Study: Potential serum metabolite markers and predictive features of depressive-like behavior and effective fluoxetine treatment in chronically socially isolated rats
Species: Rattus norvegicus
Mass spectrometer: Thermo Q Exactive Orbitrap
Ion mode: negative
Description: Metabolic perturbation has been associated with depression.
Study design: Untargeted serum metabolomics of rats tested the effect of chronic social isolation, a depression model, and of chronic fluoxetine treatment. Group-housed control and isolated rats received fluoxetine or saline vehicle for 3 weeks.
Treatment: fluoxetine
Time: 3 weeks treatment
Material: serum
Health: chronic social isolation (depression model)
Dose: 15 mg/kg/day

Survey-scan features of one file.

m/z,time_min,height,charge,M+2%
263.0579,5.06,5.1e4,-,-
176.0183,5.06,4.8e4,-,-
63.7466,5.06,4.5e4,-,-
260.0019,5.06,3.9e4,-,-
189.9977,5.06,3.8e4,-,-
259.0180,5.06,3.6e4,-,-
248.0775,5.06,2.7e4,-,-
156.0313,5.06,2.1e4,-,-
246.0666,5.06,1.9e4,-,-
217.0334,5.06,1.2e4,-,-
297.0615,5.06,1.1e4,-,-
195.0516,5.11,1.8e5,1,-
146.9671,5.11,8.7e4,-,-
254.9710,5.11,7.9e4,-,-
188.0029,5.11,6.0e4,-,-
212.0417,5.11,4.4e4,-,-
255.0719,5.11,3.3e4,-,-
233.0282,5.11,2.0e4,-,-
254.8731,5.11,1.5e4,-,-
204.0129,5.11,1.0e4,-,-
185.0229,5.17,3.1e5,1,33
335.1095,5.17,2.6e5,1,-
351.1044,5.17,2.4e5,1,-
157.0281,5.17,1.8e5,-,-
421.1100,5.17,7.2e4,-,-
365.1199,5.17,5.8e4,-,-
107.0248,5.17,3.5e4,-,-
162.9790,5.17,3.5e4,-,-
272.0498,5.17,3.2e4,-,-
405.2127,5.17,2.1e4,-,-
138.0571,5.17,2.1e4,-,-
155.0473,5.17,1.9e4,-,-
101.9348,5.17,1.8e4,-,-
204.0882,5.17,1.8e4,-,-
197.0073,5.17,1.8e4,-,-
112.0417,5.17,1.8e4,-,-
347.1348,5.17,1.7e4,-,-
173.0074,5.17,1.7e4,-,-
378.1589,5.17,1.3e4,-,-
369.0613,5.17,1.2e4,-,-
232.0831,5.17,1.0e4,-,-
304.0854,5.17,8.4e3,-,-
245.1143,5.22,3.7e5,1,-
86.0001,5.22,3.1e5,-,-
117.0207,5.22,3.0e5,-,-
73.0296,5.22,1.3e5,-,-
250.0681,5.22,1.1e5,-,-
163.0622,5.22,9.8e4,-,-
458.0875,5.22,8.3e4,1,-
93.0101,5.22,6.2e4,-,-
433.1573,5.22,6.0e4,-,-
145.0630,5.22,5.8e4,-,-
305.0336,5.22,5.2e4,-,-
125.0732,5.22,4.8e4,-,-
223.0495,5.22,4.7e4,-,-
265.0827,5.22,4.4e4,-,-
177.0298,5.22,4.3e4,-,-
204.0517,5.22,3.4e4,-,-
308.1094,5.22,3.2e4,-,-
205.0723,5.22,3.1e4,-,-
886.5533,5.22,2.1e4,-,-
169.0627,5.22,2.0e4,-,-
392.1135,5.22,2.0e4,-,-
186.0418,5.22,2.0e4,-,-
417.1764,5.22,1.9e4,-,-
305.0685,5.22,1.7e4,-,-
143.0836,5.22,1.6e4,-,-
458.1231,5.22,1.4e4,-,-
188.0702,5.22,1.3e4,-,-
129.0400,5.22,1.3e4,-,-
124.0164,5.22,1.2e4,-,-
132.9014,5.22,1.2e4,-,-
237.0621,5.22,1.1e4,-,-
69.0345,5.22,1.1e4,-,-
268.9207,5.22,9.1e3,-,-
167.0570,5.28,4.1e5,-,-
219.0685,5.28,2.6e5,-,-
235.0633,5.28,2.0e5,-,-
159.0253,5.28,2.0e5,-,-
185.0133,5.28,1.6e5,-,-
251.0945,5.28,1.2e5,-,-
132.0314,5.28,9.0e4,-,-
211.0829,5.28,8.2e4,-,-
218.0721,5.28,6.0e4,-,-
234.0668,5.28,5.8e4,-,-
438.1265,5.28,4.1e4,-,-
92.9287,5.28,4.0e4,-,-
249.0787,5.28,3.2e4,-,-
94.9258,5.28,3.0e4,-,-
269.1140,5.28,2.9e4,-,-
236.0601,5.28,2.8e4,-,-
281.0906,5.28,2.6e4,-,-
323.0596,5.28,2.5e4,-,-
127.0525,5.28,2.4e4,-,-
105.0242,5.28,2.4e4,-,-
175.0334,5.28,2.3e4,-,-
121.9453,5.28,2.2e4,-,-
245.0311,5.28,2.2e4,-,-
232.9836,5.28,1.6e4,-,-
188.0573,5.28,1.4e4,-,-
221.9030,5.28,1.3e4,-,-
230.0673,5.28,1.3e4,-,-
154.9967,5.28,1.1e4,-,-
116.9222,5.28,9.8e3,-,-
187.0084,5.28,8.2e3,-,-
102.0207,5.28,8.1e3,-,-
411.1076,5.33,1.0e5,1,27
421.1361,5.33,4.4e4,-,-
234.0079,5.33,2.6e4,-,-
456.0717,5.38,9.4e4,-,-
119.9482,5.38,6.4e4,-,-
89.0337,5.38,4.7e4,-,-
337.0385,5.38,3.6e4,-,-
539.2859,5.38,2.9e4,-,-
165.0777,5.38,2.2e4,-,-
120.9978,5.38,2.0e4,-,-
255.0882,5.38,2.0e4,-,-
89.0073,5.38,1.5e4,-,-
401.0835,5.38,1.2e4,-,-
340.1041,5.38,9.2e3,-,-
277.0021,5.44,2.6e5,1,5
148.0415,5.44,5.8e4,-,-
431.1419,5.44,5.3e4,-,-
521.0707,5.44,4.7e4,-,-
93.0101,5.44,4.2e4,-,-
197.0461,5.44,3.8e4,-,-
307.9689,5.44,1.7e4,-,-
114.9354,5.44,9.3e3,-,-
68.0142,5.44,7.9e3,-,-
230.1148,5.50,2.5e5,1,-
419.0943,5.50,2.4e5,1,9
472.0662,5.50,2.2e5,1,-
160.8430,5.50,8.2e4,-,-
390.0975,5.50,7.5e4,1,-
406.9633,5.50,7.0e4,-,-
375.1297,5.50,6.8e4,-,-
365.0659,5.50,4.6e4,-,-
474.1841,5.50,4.2e4,-,-
495.1177,5.50,3.2e4,-,-
82.0303,5.50,3.1e4,-,-
291.0984,5.50,3.1e4,-,-
371.0057,5.50,2.9e4,-,-
280.9502,5.50,2.6e4,-,-
357.0747,5.50,2.6e4,-,-
122.0009,5.50,2.5e4,-,-
393.1152,5.50,2.4e4,-,-
359.0731,5.50,2.4e4,-,-
187.8618,5.50,2.3e4,-,-
69.7611,5.50,2.2e4,-,-
206.0498,5.50,2.2e4,-,-
61.9863,5.50,2.2e4,-,-
187.1096,5.50,2.1e4,-,-
372.1047,5.50,2.0e4,-,-
294.0651,5.50,1.9e4,-,-
373.0020,5.50,1.9e4,-,-
509.2168,5.50,1.8e4,-,-
89.0425,5.50,1.8e4,-,-
118.0061,5.50,1.7e4,-,-
569.2535,5.50,1.6e4,-,-
124.9728,5.50,1.5e4,-,-
145.0419,5.50,1.5e4,-,-
555.2382,5.50,1.4e4,-,-
129.9769,5.50,1.3e4,-,-
140.0113,5.50,9.0e3,-,-
467.0610,5.55,3.6e5,1,-
111.0214,5.55,3.2e5,-,-
110.0261,5.55,3.1e5,-,-
331.0781,5.55,2.1e5,1,-
487.1314,5.55,2.0e5,-,-
363.1044,5.55,1.8e5,1,-
200.0571,5.55,1.4e5,-,-
197.8086,5.55,1.3e5,-,-
140.0365,5.55,1.3e5,-,-
152.0363,5.55,1.2e5,-,-
122.0260,5.55,1.1e5,-,-
195.8115,5.55,9.7e4,-,-
523.1078,5.55,9.1e4,1,30
162.8401,5.55,8.2e4,-,-
244.0595,5.55,7.5e4,-,-
404.9663,5.55,6.5e4,-,-
199.8056,5.55,6.2e4,-,-
367.0450,5.55,5.6e4,-,-
163.9092,5.55,5.4e4,-,-
279.0229,5.55,4.5e4,-,-
311.0497,5.55,4.3e4,-,-
240.9793,5.55,4.0e4,-,-
180.8795,5.55,3.6e4,-,-
341.0795,5.55,3.4e4,-,-
183.0054,5.55,3.3e4,-,-
361.0879,5.55,3.2e4,-,-
125.9301,5.55,3.1e4,-,-
583.2555,5.55,3.0e4,-,-
133.0152,5.55,3.0e4,-,-
505.0764,5.55,2.9e4,-,-
60.7666,5.55,2.9e4,-,-
164.8370,5.55,2.9e4,-,-
124.0416,5.55,2.6e4,-,-
153.0316,5.55,2.4e4,-,-
102.9579,5.55,2.4e4,-,-
165.9069,5.55,2.2e4,-,-
408.9600,5.55,2.1e4,-,-
151.0272,5.55,2.0e4,-,-
118.0173,5.55,1.8e4,-,-
141.8691,5.55,1.3e4,-,-
186.9153,5.55,1.3e4,-,-
125.8744,5.55,1.2e4,-,-
360.9979,5.55,1.2e4,-,-
87.0060,5.55,1.1e4,-,-
80.9753,5.55,9.5e3,-,-
424.1031,5.61,4.8e5,1,-
484.0665,5.61,4.7e5,1,-
230.9971,5.61,3.5e5,1,8
135.9721,5.61,9.1e4,-,-
513.1359,5.61,8.6e4,-,-
150.0240,5.61,6.7e4,-,-
475.0662,5.61,6.1e4,-,-
758.3544,5.61,3.7e4,-,-
244.0286,5.61,3.1e4,-,-
297.9558,5.61,2.9e4,-,-
525.2698,5.61,2.6e4,-,-
79.9567,5.61,2.2e4,-,-
177.0348,5.61,2.1e4,-,-
123.9722,5.61,2.0e4,-,-
293.1101,5.61,1.8e4,-,-
297.1529,5.61,1.3e4,-,-
189.0313,5.61,7.6e3,-,-
160.0414,5.66,4.2e5,-,-
269.0666,5.66,2.4e5,1,-
261.0072,5.66,1.7e5,1,-
173.0100,5.66,1.6e5,-,-
536.2093,5.66,1.5e5,-,-
152.9986,5.66,8.4e4,-,-
246.9917,5.66,7.3e4,-,-
481.0012,5.66,6.8e4,-,-
188.9870,5.66,3.8e4,-,-
570.1938,5.66,3.3e4,-,-
324.9748,5.66,2.8e4,-,-
159.0337,5.66,2.6e4,-,-
502.9836,5.66,2.5e4,-,-
180.0260,5.66,2.4e4,-,-
111.0101,5.66,2.0e4,-,-
181.0336,5.66,1.9e4,-,-
554.3149,5.66,1.9e4,-,-
60.0004,5.66,1.7e4,-,-
106.9820,5.66,1.6e4,-,-
156.0062,5.66,1.3e4,-,-
158.0468,5.72,9.0e4,-,-
71.0139,5.72,8.7e4,-,-
89.0159,5.72,4.3e4,-,-
755.2888,5.72,3.9e4,-,-
93.0101,5.72,3.1e4,-,-
361.0743,5.72,1.8e4,-,-
265.0109,5.72,1.4e4,-,-
308.1171,5.77,2.1e5,1,-
92.0351,5.77,1.8e5,-,-
473.1806,5.77,1.3e5,-,-
231.0988,5.77,1.2e5,-,-
507.1648,5.77,1.1e5,1,-
533.1443,5.77,8.1e4,-,-
89.0476,5.77,7.4e4,-,-
567.1290,5.77,6.0e4,-,-
470.3487,5.77,5.1e4,-,-
85.0299,5.77,2.3e4,-,-
79.9572,5.77,2.2e4,-,-
807.4294,5.77,2.1e4,-,-
236.9714,5.77,2.0e4,-,-
105.0241,5.77,2.0e4,-,-
359.1345,5.77,1.3e4,-,-
200.9981,5.77,1.2e4,-,-
139.0160,5.77,1.2e4,-,-
173.0575,5.83,2.8e5,1,23
389.1201,5.83,2.0e5,1,-
336.1517,5.83,1.2e5,-,-
235.0686,5.83,1.2e5,-,-
157.0376,5.83,8.3e4,-,-
282.1345,5.83,8.0e4,1,-
208.0620,5.83,6.7e4,-,-
206.0826,5.83,6.4e4,-,-
362.1011,5.83,4.6e4,-,-
653.2566,5.83,4.0e4,-,-
155.0473,5.83,3.5e4,-,-
432.1509,5.83,3.0e4,-,-
399.1475,5.83,2.8e4,-,-
502.1566,5.83,2.7e4,-,-
144.0829,5.83,2.7e4,-,-
364.0167,5.83,2.4e4,-,-
364.0980,5.83,1.8e4,-,-
629.2995,5.83,1.6e4,-,-
164.0728,5.83,1.5e4,-,-
327.1083,5.83,1.3e4,-,-
311.0773,5.83,1.1e4,-,-
89.0223,5.88,2.9e5,-,-
276.0180,5.88,8.6e4,-,-
444.3328,5.88,6.3e4,-,-
186.0931,5.88,3.2e4,-,-
166.0155,5.88,2.9e4,-,-
292.0858,5.88,1.8e4,-,-
773.5347,5.88,1.5e4,-,-
109.0420,5.88,1.0e4,-,-
129.0570,5.94,2.6e5,-,-
145.0782,5.94,1.5e5,-,-
73.0296,5.94,1.1e5,-,-
142.0520,5.94,9.4e4,-,-
219.0321,5.94,8.5e4,-,-
146.0292,5.94,4.9e4,-,-
185.0574,5.94,3.2e4,-,-
204.0705,5.94,2.0e4,-,-
263.0771,5.94,1.6e4,-,-
805.4168,5.99,1.2e5,1,-
71.0139,5.99,1.1e5,-,-
204.0517,5.99,8.4e4,-,-
261.0727,5.99,2.8e4,-,-
747.5184,5.99,1.7e4,-,-
745.5019,5.99,1.4e4,-,-
172.0624,5.99,1.3e4,-,-
473.1451,6.05,4.5e5,1,-
144.0465,6.05,2.9e5,-,-
188.0360,6.05,2.8e5,-,-
280.0784,6.05,7.6e4,-,-
481.1826,6.05,6.3e4,-,-
137.0367,6.05,4.5e4,-,-
332.0732,6.05,4.2e4,-,-
315.0833,6.05,3.4e4,-,-
305.0545,6.05,2.2e4,-,-
190.0729,6.05,2.1e4,-,-
173.0939,6.05,1.9e4,-,-
89.0416,6.05,1.4e4,-,-
134.0623,6.05,7.2e3,-,-
585.2875,6.10,5.2e5,1,6
234.0080,6.10,5.1e5,-,-
172.0989,6.10,5.0e5,1,-
328.1168,6.10,2.4e5,1,33
191.0205,6.10,1.4e5,1,-
280.0859,6.10,1.4e5,-,-
398.1666,6.10,1.3e5,1,-
510.2302,6.10,1.2e5,1,-
468.1718,6.10,1.1e5,1,-
301.0563,6.10,1.0e5,1,-
619.2720,6.10,9.4e4,1,-
115.0778,6.10,8.8e4,-,-
390.1574,6.10,7.7e4,1,-
178.8813,6.10,7.0e4,-,-
592.3047,6.10,6.9e4,-,-
362.1530,6.10,5.8e4,-,-
416.1231,6.10,3.7e4,-,-
456.0415,6.10,3.4e4,-,-
607.2697,6.10,3.4e4,-,-
412.1823,6.10,3.1e4,-,-
594.2041,6.10,2.8e4,-,-
392.0655,6.10,2.8e4,-,-
130.0885,6.10,2.8e4,-,-
179.1158,6.10,2.7e4,-,-
140.1093,6.10,2.7e4,-,-
136.0415,6.10,2.3e4,-,-
335.1343,6.10,2.3e4,-,-
454.0441,6.10,2.2e4,-,-
134.0988,6.10,2.0e4,-,-
350.0987,6.10,1.9e4,-,-
410.1654,6.10,1.5e4,-,-
440.1774,6.10,1.5e4,-,-
294.1554,6.10,1.3e4,-,-
433.0682,6.10,1.3e4,-,-
404.1543,6.10,1.2e4,-,-
420.1688,6.10,1.0e4,-,-
157.0515,6.10,9.8e3,-,-
82.9464,6.10,9.7e3,-,-
203.0375,6.16,3.8e5,1,-
86.0001,6.16,3.2e5,-,-
187.0426,6.16,3.0e5,1,-
248.1504,6.16,2.7e5,1,-
299.1572,6.16,2.3e5,1,-
246.9918,6.16,2.3e5,-,-
447.1340,6.16,1.8e5,1,-
152.1091,6.16,1.0e5,-,-
83.0255,6.16,9.2e4,-,-
89.0024,6.16,9.0e4,-,-
186.0463,6.16,7.6e4,-,-
377.1176,6.16,6.7e4,1,-
510.2523,6.16,6.3e4,-,-
134.0188,6.16,6.2e4,-,-
93.0101,6.16,4.9e4,-,-
138.0320,6.16,4.9e4,-,-
406.1524,6.16,4.6e4,-,-
393.0366,6.16,4.6e4,-,-
375.1124,6.16,4.5e4,-,-
255.9923,6.16,4.3e4,-,-
218.0357,6.16,3.3e4,-,-
126.0209,6.16,3.2e4,-,-
382.1717,6.16,3.1e4,-,-
110.0988,6.16,2.9e4,-,-
194.1192,6.16,2.3e4,-,-
389.1613,6.16,2.2e4,-,-
346.1675,6.16,2.1e4,-,-
350.1277,6.16,2.1e4,-,-
105.0168,6.16,2.0e4,-,-
216.0565,6.16,2.0e4,-,-
298.1538,6.16,2.0e4,-,-
426.1613,6.16,1.8e4,-,-
254.1643,6.16,1.7e4,-,-
221.0127,6.16,1.6e4,-,-
